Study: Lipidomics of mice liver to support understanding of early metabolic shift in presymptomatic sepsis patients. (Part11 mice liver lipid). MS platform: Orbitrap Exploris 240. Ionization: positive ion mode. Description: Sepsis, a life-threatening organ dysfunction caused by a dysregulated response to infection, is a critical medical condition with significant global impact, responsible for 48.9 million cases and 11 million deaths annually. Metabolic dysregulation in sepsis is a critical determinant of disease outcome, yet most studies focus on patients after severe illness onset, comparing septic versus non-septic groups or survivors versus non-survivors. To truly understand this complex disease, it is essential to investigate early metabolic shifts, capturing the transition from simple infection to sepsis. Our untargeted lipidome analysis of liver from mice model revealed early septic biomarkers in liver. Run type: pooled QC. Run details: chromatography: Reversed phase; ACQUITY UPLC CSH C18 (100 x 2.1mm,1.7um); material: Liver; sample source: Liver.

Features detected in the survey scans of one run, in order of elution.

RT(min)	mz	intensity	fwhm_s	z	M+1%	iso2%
14.67	1446.702	5.0e5	3	-	-	-
14.67	1468.424	4.7e5	3	-	-	-
14.67	445.120	4.5e5	6	-	-	-
14.67	1383.416	4.2e5	7	-	-	-
14.67	361.224	4.0e5	3	-	-	-
14.67	225.043	3.6e5	3	-	-	-
14.67	1220.343	3.6e5	11	1	120	-
14.67	750.554	3.2e5	7	-	-	-
14.68	1444.639	2.8e6	4	1	74	54
14.68	1463.328	2.0e6	3	1	130	-
14.68	1442.642	1.8e6	3	-	-	-
14.68	1409.366	1.5e6	4	1	87	59
14.68	1446.208	1.4e6	3	-	-	-
14.68	1483.423	1.1e6	4	-	-	-
14.68	1469.426	1.0e6	4	-	-	-
14.68	1444.094	1.0e6	3	-	-	-
14.68	288.922	1.0e6	58	-	-	-
14.68	359.028	9.4e5	3	1	24	-
14.68	299.062	7.8e5	5	-	-	-
14.68	268.978	7.7e5	3	-	-	-
14.68	1442.097	7.2e5	3	-	-	-
14.68	1446.092	6.0e5	3	-	-	-
14.68	1146.326	6.0e5	12	-	-	-
14.68	1330.457	5.8e5	3	1	92	-
14.68	1456.414	4.3e5	3	1	85	-
14.68	360.608	3.6e5	4	-	-	-
14.68	360.975	3.5e5	3	-	-	-
14.68	278.893	3.5e5	24	-	-	-
14.68	360.859	3.5e5	4	-	-	-
14.68	1150.327	3.5e5	3	-	-	-
14.68	446.121	3.4e5	3	-	-	-
14.68	1388.288	3.3e5	4	-	-	-
14.68	361.108	3.1e5	4	-	-	-
14.68	429.089	3.0e5	8	-	-	-
14.69	1416.278	2.2e6	35	1	127	-
14.69	1380.421	3.7e5	7	-	-	-
14.69	297.082	3.0e5	7	-	-	-
14.70	1476.341	6.1e5	39	-	-	-
14.73	996.310	8.8e5	3	1	83	83
14.73	1201.411	6.8e5	3	1	110	68
14.73	1172.376	3.7e5	3	1	108	-
14.74	966.263	1.6e6	4	-	-	-
14.74	967.263	1.5e6	4	1	92	55
14.74	1200.409	4.7e5	4	-	-	-
14.74	909.715	2.9e5	4	-	-	-
14.75	1065.427	5.6e5	3	1	66	-
14.75	1064.426	4.1e5	3	-	-	-
14.76	663.533	3.4e6	4	1	42	15
14.76	607.566	1.4e6	4	1	40	-
14.76	1272.129	1.2e6	4	1	91	40
14.76	1475.339	9.7e5	36	-	-	-
14.76	684.650	8.7e5	4	1	47	-
14.76	846.293	7.4e5	4	1	79	65
14.76	670.634	6.4e5	4	-	-	-
14.76	1472.336	6.4e5	12	-	-	-
14.76	715.545	4.6e5	4	1	51	-
14.76	341.305	4.4e5	4	-	-	-
14.76	1427.445	3.0e5	4	1	69	-
14.76	1375.380	2.9e5	6	-	-	-
14.78	1308.383	6.6e5	4	1	128	-
14.79	1488.257	3.9e5	7	1	70	-
14.82	1234.323	3.5e5	5	1	103	91
14.83	1368.183	2.2e6	3	1	129	-
14.83	1211.292	1.3e6	5	-	-	-
14.83	1424.244	1.1e6	4	1	115	-
14.83	1284.324	8.1e5	5	1	105	94
14.83	1185.308	4.5e5	3	1	117	-
14.83	664.457	3.9e5	53	-	-	-
14.83	1297.282	3.5e5	6	1	68	-
14.84	202.078	3.1e6	4	1	10	-
14.84	1290.420	2.5e6	4	1	106	-
14.84	1304.429	1.8e6	3	1	102	97
14.84	1303.420	8.9e5	3	-	-	-
14.84	1249.235	8.7e5	4	1	93	108
14.84	1289.406	8.3e5	3	-	-	-
14.84	203.086	6.4e5	5	-	-	-
14.84	1263.549	6.3e5	3	-	-	-
14.84	1310.306	6.1e5	5	1	53	40
14.84	1294.283	4.7e5	5	1	86	-
14.84	452.395	3.2e5	108	-	-	-
14.84	512.416	3.1e5	177	-	-	-
14.84	1176.211	3.1e5	6	1	70	88
14.84	638.692	3.0e5	4	-	-	-
14.84	721.207	2.9e5	3	-	-	-
14.85	1159.183	7.9e5	5	1	115	-
14.85	1429.352	6.7e5	4	1	97	84
14.85	299.062	5.3e5	6	-	-	-
14.85	359.028	5.0e5	5	-	-	-
14.85	1428.347	3.3e5	4	-	-	-
14.85	285.010	3.2e5	5	-	-	-
14.86	1458.232	4.0e6	11	-	-	-
14.86	1327.320	1.1e6	6	1	57	27
14.86	355.070	4.5e5	6	-	-	-
14.86	1204.349	4.4e5	3	-	-	-
14.86	997.311	3.6e5	4	1	101	100
14.86	1486.260	3.4e5	10	1	106	-
14.87	1335.396	9.2e5	3	-	-	-
14.87	1334.394	6.8e5	3	-	-	-
14.87	1205.348	6.0e5	3	-	-	-
14.88	1278.332	2.1e6	4	1	121	-
14.88	1036.341	7.8e5	4	1	87	71
14.88	916.755	6.9e5	4	2	121	-
14.88	1416.374	4.3e5	9	-	-	-
14.88	1482.382	3.7e5	4	1	121	-
14.88	684.614	3.4e5	13	-	-	-
14.89	650.645	4.5e6	4	1	51	14
14.89	672.627	3.9e6	4	1	52	16
14.89	632.634	1.3e6	4	1	57	15
14.89	723.734	1.1e6	4	1	55	19
14.89	688.601	4.7e5	4	1	54	-
14.91	1159.363	4.6e5	3	1	80	55
14.91	1405.473	3.5e5	3	1	116	84
14.92	964.338	2.7e6	4	1	86	81
14.92	1158.362	3.6e5	3	-	-	-
14.93	744.654	2.7e6	5	1	42	17
14.93	732.617	9.7e5	7	1	55	-
14.93	1336.248	4.1e5	4	1	90	78
14.93	786.700	3.3e5	11	1	60	-
14.94	758.670	2.4e6	7	1	50	15
14.94	1364.279	2.2e6	5	1	122	-
14.94	738.550	1.1e6	23	1	43	-
14.94	800.716	4.7e5	6	1	55	-
14.94	788.677	3.9e5	7	1	57	-
14.95	753.546	3.4e5	20	1	59	42
14.96	1146.326	1.6e6	5	1	112	-
14.96	1203.393	3.3e5	4	1	105	46
14.97	833.583	7.0e5	4	1	61	26
14.97	1340.300	6.3e5	7	-	-	-
14.97	1338.303	3.7e5	6	-	-	-
14.98	1398.266	2.2e6	16	1	131	-
14.98	1403.264	1.2e6	16	1	55	26
14.98	1274.429	4.2e5	3	1	119	-
14.99	1028.772	2.9e5	5	2	129	-
15.00	1382.399	4.8e5	3	1	126	-
15.03	953.262	6.3e5	5	-	-	-
15.04	1402.264	1.9e6	17	-	-	-
15.04	953.764	1.2e6	4	2	133	-
15.04	1040.282	9.2e5	4	1	104	108
15.04	1138.444	4.9e5	3	1	95	90
15.06	1454.329	8.4e5	14	1	101	-
15.06	1296.351	6.5e5	13	1	103	-
15.06	1337.243	6.1e5	3	1	89	57
15.06	1353.418	2.9e5	3	-	-	-
15.07	833.584	3.1e6	5	1	59	23
15.07	795.628	1.7e6	4	1	76	25
15.07	1364.437	1.5e6	4	1	110	-
15.07	804.737	1.3e6	4	2	156	-
15.07	1378.447	1.0e6	4	1	111	-
15.07	1337.201	6.8e5	4	1	106	71
15.07	804.236	6.7e5	5	-	-	-
15.07	1337.624	5.3e5	4	1	111	83
15.07	1336.200	4.9e5	3	-	-	-
15.07	1337.582	3.8e5	4	-	-	-
15.07	1377.443	3.7e5	5	-	-	-
15.07	299.062	3.5e5	5	-	-	-
15.07	355.070	3.1e5	5	-	-	-
15.07	1259.324	2.9e5	3	1	106	99
15.07	359.029	2.9e5	5	-	-	-
15.08	840.686	3.0e6	5	1	59	21
15.08	868.717	2.7e6	5	1	66	29
15.08	854.702	2.0e6	5	1	68	23
15.08	1340.304	1.3e6	15	1	62	50
15.08	920.311	4.1e5	4	1	86	71
15.08	1363.429	3.0e5	4	-	-	-
15.09	839.673	3.2e5	3	-	-	-
15.09	838.671	2.9e5	3	-	-	-
15.11	1408.414	3.3e5	3	1	121	-
15.11	1306.311	3.0e5	9	1	70	55
15.11	1278.364	2.9e5	3	1	120	-
15.12	1352.345	1.1e6	4	1	131	-
15.13	269.226	5.1e5	4	1	18	-
15.14	1248.250	1.6e6	7	1	120	-
15.16	1054.297	3.6e6	3	1	102	102
15.16	1445.945	4.6e5	4	1	89	39
15.16	917.254	3.2e5	5	2	90	-
15.17	1440.991	1.2e6	5	1	89	40
15.17	1111.360	5.4e5	3	1	78	59
15.17	1110.361	4.6e5	4	-	-	-
15.17	1491.317	4.2e5	40	1	72	-
15.17	1488.319	3.2e5	23	1	142	-
15.19	990.773	1.8e6	4	2	133	-
15.19	1038.356	1.5e6	3	1	97	86
15.19	990.273	8.0e5	4	-	-	-
15.21	1293.385	4.1e6	3	1	113	82
15.21	1292.385	3.1e6	3	-	-	-
15.21	1471.960	1.8e6	4	1	95	47
15.21	1449.980	9.8e5	3	1	79	41
15.21	1493.939	4.2e5	5	1	90	45
15.21	936.822	3.7e5	5	1	58	-
15.21	1343.299	3.5e5	17	-	-	-
15.21	1348.447	3.4e5	5	1	122	-
15.25	841.246	3.2e6	4	2	159	-
15.25	1356.310	4.6e5	9	-	-	-
15.27	1493.022	4.6e5	5	1	66	37
15.27	1412.660	4.0e5	3	1	78	-
15.27	1411.253	3.3e5	3	1	111	89
15.28	1438.456	1.2e6	3	1	137	-
15.28	1452.463	7.7e5	4	1	116	-
15.28	1102.791	4.2e5	4	2	95	-
15.28	1451.457	4.0e5	3	-	-	-
15.28	1411.202	3.4e5	3	1	128	88
15.28	1188.283	3.0e5	6	1	99	106
15.29	1490.319	5.2e5	40	-	-	-
15.29	1212.464	5.0e5	4	1	99	99
15.29	866.724	3.3e5	7	1	62	26
15.31	1115.299	5.5e5	3	1	93	71
15.31	1114.299	4.8e5	3	-	-	-
15.31	712.645	3.3e5	11	1	45	-
15.33	1426.369	5.7e5	3	1	136	-
15.33	916.739	3.0e5	5	-	-	-
15.35	1027.283	7.5e5	4	2	196	-
15.37	942.754	4.4e5	6	1	71	25
15.37	963.684	3.0e5	6	1	68	32
15.39	992.774	5.1e5	3	1	67	26
15.39	1013.698	2.8e5	4	1	80	39
15.41	1443.006	4.6e5	5	1	81	40
15.41	783.573	3.1e5	6	-	-	-
15.42	1128.316	2.5e6	4	1	110	-
15.42	1366.404	1.6e6	4	1	132	-
15.42	1184.378	4.1e5	4	1	116	95
15.44	1469.022	2.0e6	5	1	96	48
15.44	758.570	1.0e6	6	1	46	-
15.44	1473.976	7.8e5	4	1	89	41
15.44	782.569	6.9e5	6	-	-	-
15.44	806.569	5.2e5	7	1	50	-
15.45	1112.376	7.9e5	4	1	108	103
15.46	816.708	4.9e5	7	1	63	26
15.47	1488.344	3.8e5	3	-	-	-
15.47	821.663	2.9e5	7	1	61	-
15.48	1064.292	6.6e5	5	2	202	-
15.52	1230.420	2.9e6	3	1	112	-
15.52	842.723	7.3e5	8	1	61	21
15.52	1287.485	4.1e5	3	1	95	87
15.52	1286.484	3.1e5	3	-	-	-
15.53	847.678	4.5e5	7	1	58	25
15.53	863.653	3.3e5	6	1	56	-
15.54	968.770	3.9e5	5	1	78	26
15.54	758.570	3.2e5	5	-	-	-
15.57	868.739	2.5e6	5	1	58	22
15.57	873.694	1.4e6	5	1	56	19
15.57	889.669	9.7e5	5	1	62	27
15.57	892.740	4.4e5	6	-	-	-
15.57	910.789	3.6e5	5	1	72	24
15.58	924.801	4.5e5	6	1	67	29
15.59	939.684	6.6e5	6	1	70	-
15.61	899.710	1.7e6	5	1	62	18
15.61	1440.422	8.0e5	3	1	131	-
15.61	923.710	7.2e5	10	1	66	-
15.62	894.755	2.9e6	5	1	60	28
15.62	915.684	1.1e6	5	1	59	25
15.62	950.817	6.7e5	5	1	85	33
15.62	936.801	4.8e5	5	1	61	21
15.63	1101.303	5.6e5	4	2	196	-
15.64	944.770	3.4e6	4	1	72	28
15.64	949.726	2.0e6	5	1	69	22
15.64	965.700	1.9e6	5	1	71	29
15.64	1202.334	1.5e6	4	1	119	-
15.64	1000.833	6.5e5	5	1	79	33
15.64	972.801	5.9e5	5	1	65	-
15.64	986.817	5.8e5	5	1	75	26
15.64	1259.399	3.6e5	3	1	85	74
15.65	1471.037	3.9e5	5	1	91	45
15.67	1186.394	3.9e5	4	1	116	-
15.67	782.571	3.0e5	2	-	-	-
15.68	968.770	3.6e5	5	1	65	-
15.72	740.676	3.0e5	7	1	62	-
15.73	1304.439	2.3e6	4	1	119	-
15.73	1360.501	3.2e5	4	1	103	-
15.75	792.707	3.5e5	5	1	57	-
15.76	1138.811	9.0e5	4	2	146	-
15.76	1138.311	3.9e5	4	-	-	-
15.77	925.726	1.2e6	5	1	67	25
15.77	941.700	9.8e5	5	1	63	-
15.77	818.723	9.0e5	5	1	55	20
15.77	823.679	5.3e5	5	1	56	17
15.77	962.818	3.9e5	5	-	-	-
15.77	874.784	3.2e5	7	1	61	-
15.77	949.803	2.8e5	5	-	-	-
15.78	920.770	2.1e6	5	1	63	-
15.78	976.833	5.5e5	5	1	68	-
15.81	849.694	1.5e6	7	1	55	19
15.82	844.739	2.6e6	7	1	60	21
15.82	865.668	9.9e5	6	1	56	23
15.82	900.799	9.5e5	7	1	52	18
15.82	970.785	3.4e5	5	1	70	-
15.82	949.726	3.0e5	4	1	72	-
15.83	944.769	5.2e5	4	1	62	-
15.83	886.786	4.9e5	7	1	54	16
15.85	875.710	4.2e6	6	1	67	19
15.85	891.684	2.7e6	6	1	57	23
15.85	926.816	2.3e6	7	1	62	24
15.85	912.801	1.4e6	7	1	66	22
15.85	1276.353	1.3e6	4	1	121	-
15.85	1333.415	3.4e5	3	1	95	75
15.87	924.801	2.1e6	5	1	67	-
15.87	1261.413	3.2e5	3	1	88	71
15.87	1175.321	3.1e5	6	2	207	-
15.88	917.699	4.2e6	5	1	61	29
15.88	952.833	3.8e6	5	1	67	26
15.88	938.817	2.3e6	4	1	67	28
15.90	721.553	1.6e6	10	1	43	18
15.90	726.643	3.7e5	6	1	44	-
15.91	742.674	2.4e6	9	1	49	16
15.91	728.659	2.3e6	10	1	51	14
15.91	1378.459	1.4e6	3	1	125	-
15.91	683.601	1.3e6	10	1	42	13
15.92	925.725	3.1e6	4	1	66	26
15.92	941.700	2.4e6	4	1	70	35
15.92	976.832	2.1e6	4	1	61	28
15.92	962.817	1.1e6	4	1	68	-
15.92	974.816	6.2e5	5	1	65	-
15.92	1434.521	3.2e5	3	1	116	-
15.93	946.786	3.8e6	4	1	68	-
15.93	951.742	1.9e6	4	1	66	20
15.93	967.715	1.5e6	4	1	66	33
15.93	1002.848	1.1e6	4	1	74	28
15.93	988.833	6.0e5	4	1	86	-
15.96	862.269	5.1e5	4	-	-	-
15.97	862.770	8.9e5	5	2	113	-
15.98	858.755	3.9e5	5	1	52	27
16.00	1212.829	5.3e5	3	2	146	-
16.00	884.769	3.3e5	5	1	51	-
16.04	1350.372	8.6e5	4	1	126	-
16.04	949.804	5.6e5	5	-	-	-
16.04	1407.435	3.1e5	4	1	106	77
16.05	896.770	3.0e6	4	1	65	-
16.05	922.786	2.7e6	5	1	69	37
16.05	901.726	1.8e6	4	1	63	-
16.05	927.741	1.6e6	5	1	62	23
16.05	917.700	1.3e6	4	1	58	-
16.05	952.832	1.0e6	4	1	64	-
16.05	978.848	9.4e5	5	1	68	26
16.05	950.814	5.8e5	5	1	59	-
16.05	938.817	5.4e5	4	1	73	-
16.05	964.833	5.1e5	5	1	67	29
16.05	953.758	4.0e5	5	1	71	36
16.06	943.715	1.2e6	5	1	60	-
16.06	768.708	4.3e5	8	1	50	-
16.08	1453.478	9.8e5	4	1	114	90
16.08	1452.477	6.6e5	4	-	-	-
16.08	825.695	6.3e5	5	1	56	17
16.08	841.669	3.2e5	5	1	51	21
16.09	820.739	1.1e6	5	1	53	23
16.11	851.710	3.5e6	4	1	61	18
16.11	902.816	2.3e6	6	1	60	23
16.11	867.684	2.0e6	4	1	53	24
16.11	888.802	1.2e6	5	1	64	21
16.11	899.279	1.1e6	3	-	-	-
16.11	876.796	5.2e5	8	1	46	-
16.12	900.279	2.9e6	3	1	70	33
16.15	913.797	3.0e5	5	-	-	-
16.15	700.595	3.0e5	219	-	-	-
16.16	940.832	3.8e6	5	1	68	31
16.16	926.816	3.3e6	4	1	66	-
16.17	202.078	1.1e6	10	-	-	-
16.17	782.723	4.0e5	9	-	-	-
16.19	922.785	2.1e6	4	1	65	-
16.19	927.741	1.3e6	4	1	64	-
16.19	948.801	9.8e5	5	1	70	-
16.19	943.716	9.8e5	4	1	64	56
16.19	978.848	8.1e5	4	1	73	-
16.19	964.833	4.0e5	4	1	68	-
16.19	952.830	3.8e5	5	1	50	-
16.19	896.770	3.5e5	4	-	-	-
16.19	1004.864	3.3e5	5	1	74	-
16.21	953.757	5.0e5	5	1	70	-
16.21	969.731	4.3e5	5	1	71	-
16.22	1424.391	7.2e5	4	1	130	-
16.24	1100.312	3.4e6	4	-	-	-
16.25	936.288	9.7e5	3	2	181	-
16.26	860.771	4.5e5	5	1	60	-
16.26	865.726	2.9e5	5	1	66	-
16.29	886.786	3.1e5	6	1	66	-
16.33	903.741	6.9e5	4	-	-	-
16.33	954.847	4.1e5	5	1	67	-
16.35	834.754	3.4e6	5	1	59	19
16.35	885.861	2.4e6	4	1	62	19
16.35	1137.321	2.4e6	3	2	207	-
16.35	850.728	1.5e6	3	1	58	24
16.35	871.845	1.2e6	4	1	58	16
16.35	857.829	9.1e5	3	1	57	18
16.35	828.792	3.5e5	4	-	-	-
16.37	973.298	8.2e5	4	2	187	-
16.37	796.739	7.7e5	7	1	56	18
16.37	801.694	4.2e5	6	1	64	-
16.38	822.755	5.8e5	6	1	62	-
16.38	827.711	3.5e5	5	1	55	-
16.39	853.726	2.1e6	5	1	53	21
16.39	869.699	1.0e6	5	1	55	23
16.40	848.770	4.3e6	5	1	55	20
16.40	904.831	2.5e6	5	1	52	16
16.40	890.817	7.7e5	5	1	82	25
16.40	878.813	4.4e5	5	1	33	-
16.40	852.801	3.8e5	7	1	69	-
16.42	916.833	4.0e6	4	1	65	24
16.43	921.731	2.6e6	5	1	70	32
16.43	942.849	2.0e6	5	1	68	35
16.43	928.832	1.9e6	4	1	63	-
16.44	982.880	3.6e5	4	1	62	-
16.45	926.816	1.0e6	5	1	64	-
